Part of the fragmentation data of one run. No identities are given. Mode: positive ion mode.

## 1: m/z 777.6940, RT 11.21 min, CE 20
- 567.1839;99
- 498.5659;100
- 68.7780;73
- 65.6387;72

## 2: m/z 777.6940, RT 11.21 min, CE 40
- 762.7108;92
- 315.7125;90
- 239.0532;86
- 197.0637;100
- 58.0892;73

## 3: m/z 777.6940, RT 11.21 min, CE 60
- 362.2356;62
- 345.2229;61
- 206.8230;65
- 205.6344;56
- 184.3405;56
- 168.5275;56
- 91.6449;100

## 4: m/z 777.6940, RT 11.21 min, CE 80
- 684.5131;100
- 565.7599;94
- 554.1974;87
- 359.8590;70
- 65.0735;70

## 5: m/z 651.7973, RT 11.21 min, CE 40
- 528.8585;93
- 210.9082;100
- 79.0474;77
- 69.0466;78

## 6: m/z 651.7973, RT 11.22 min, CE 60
- 155.3245;75
- 150.0695;82
- 113.7265;82
- 106.3603;73
- 91.6454;100
- 76.5173;77
- 73.1374;70
- 70.3196;80
- 60.2955;61
- 57.0735;69

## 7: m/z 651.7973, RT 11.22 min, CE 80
- 570.9416;100
- 187.2184;83
- 138.8383;79
- 134.1063;78
- 73.0971;95

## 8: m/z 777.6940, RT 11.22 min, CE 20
- 770.1724;88
- 475.7202;90
- 422.2617;100
- 406.1756;79
- 242.1478;74
- 202.9160;75
- 171.8817;75
- 120.1596;70
- 107.8506;79
- 55.9200;63

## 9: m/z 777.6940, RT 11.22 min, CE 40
- 202.5261;50
- 182.6299;47
- 172.5673;46
- 149.4487;42
- 91.6452;100
- 62.6298;48
- 59.5811;42

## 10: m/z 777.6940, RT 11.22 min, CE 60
- 762.3546;100
- 597.0983;95
- 496.9203;80
- 366.9147;92
- 328.0837;86
- 222.1183;90
- 98.9147;75
- 62.0893;76

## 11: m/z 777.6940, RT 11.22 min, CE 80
- 366.9760;80
- 332.1066;100
- 300.1104;73
- 206.8617;68
- 122.1645;61

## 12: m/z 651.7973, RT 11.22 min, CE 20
- 207.4554;75
- 141.4768;74
- 132.3722;76
- 123.7234;86
- 123.2772;82
- 91.6448;100
- 85.0483;64
- 64.2291;77
- 60.5096;60

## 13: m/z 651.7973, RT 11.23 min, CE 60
- 353.0428;92
- 298.7132;100
- 231.0145;86
- 75.0622;94
- 56.0795;68

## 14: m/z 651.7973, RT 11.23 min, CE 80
- 616.6517;100
- 392.0327;97
- 155.2107;82
- 93.9753;89
- 91.6432;98
- 82.6778;87
- 75.6377;89

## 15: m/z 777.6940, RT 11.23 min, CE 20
- 440.0816;91
- 317.1583;87
- 102.9322;100
- 91.1180;77

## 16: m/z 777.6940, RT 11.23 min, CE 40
- 665.1352;95
- 475.8599;100
- 411.4528;100
- 196.0802;85
- 132.8720;85
- 75.1101;69
- 62.9657;67

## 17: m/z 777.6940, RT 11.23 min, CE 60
- 640.6034;87
- 593.7401;100
- 100.9572;91
- 99.8524;76
- 82.9752;66
- 74.1048;72

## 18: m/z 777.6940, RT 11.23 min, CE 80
- 647.1466;100
- 619.4735;95
- 501.4478;86
- 360.9624;95
- 300.2519;85
- 254.9650;91
- 190.7895;83
- 98.9930;76
- 70.8842;85

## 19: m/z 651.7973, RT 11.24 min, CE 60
- 559.0172;100
- 400.1490;92
- 393.7529;88
- 367.2134;94
- 90.8848;83

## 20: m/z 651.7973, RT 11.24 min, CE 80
- 498.1272;100
- 226.1860;77
- 68.9282;79
- 56.0683;65

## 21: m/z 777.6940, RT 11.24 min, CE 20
- 739.8044;92
- 260.8410;81
- 208.7615;100
- 102.4438;71
- 91.6477;86
- 91.6428;81
- 88.5482;81

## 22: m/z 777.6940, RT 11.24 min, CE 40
- 442.1096;100
- 416.4991;95
- 310.0183;80
- 231.0341;73
- 224.0273;76
- 128.8474;93
- 99.9139;70
- 71.0021;78
- 63.9040;66
- 59.9654;86

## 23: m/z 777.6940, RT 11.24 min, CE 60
- 668.5860;96
- 611.4653;92
- 580.4006;90
- 363.4023;100
- 351.2556;94
- 294.8647;88
- 249.9130;90
- 174.2217;81

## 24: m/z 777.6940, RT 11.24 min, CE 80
- 338.5692;93
- 248.7565;91
- 242.3557;88
- 238.9483;93
- 231.7188;88
- 180.3993;100
- 175.6019;82
- 126.9358;86
- 124.3967;99
- 91.7374;75
- 73.5949;73
- 70.3949;89
- 69.8149;77
- 67.5306;81
- 62.6520;68
- 56.1521;79
- 54.6125;77

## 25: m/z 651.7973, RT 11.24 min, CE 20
- 604.3784;96
- 500.0133;85
- 488.2433;100
- 480.2415;99
- 225.0196;80
- 203.0420;83
- 184.1631;81
- 112.9360;93
- 96.0963;77

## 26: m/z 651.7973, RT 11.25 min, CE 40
- 468.2531;91
- 370.0666;100
- 348.8416;86
- 338.1259;87
- 196.9505;88
- 163.9767;99
- 60.0382;76

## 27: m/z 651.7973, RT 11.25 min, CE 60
- 532.6736;100
- 276.1098;82
- 252.3024;82
- 101.8892;75
- 70.9715;70

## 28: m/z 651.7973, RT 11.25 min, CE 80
- 484.0260;77
- 315.9323;91
- 283.3969;63
- 91.6466;100
- 88.4769;76
- 70.1513;56

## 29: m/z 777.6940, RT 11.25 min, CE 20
- 570.4011;100
- 169.0933;88
- 141.0716;100
- 57.0782;70

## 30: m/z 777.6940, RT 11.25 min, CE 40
- 390.7692;77
- 369.0480;73
- 237.5265;68
- 206.7044;67
- 116.4640;63
- 94.6458;64
- 94.2210;57
- 91.6470;100
- 60.2111;52
- 55.1711;56

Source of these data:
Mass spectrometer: Thermo Q Exactive Orbitrap
Sample: material: 3,5,3'-L-triiodothyronine (T3); dose: 2nM; run type: standard; chromatography: Reversed phase; Merck Supelco Ascentis Express C18 (150 x 2.1mm,2.7um); standard: 2nM 3,5,3’-L-triiodothyronine
Data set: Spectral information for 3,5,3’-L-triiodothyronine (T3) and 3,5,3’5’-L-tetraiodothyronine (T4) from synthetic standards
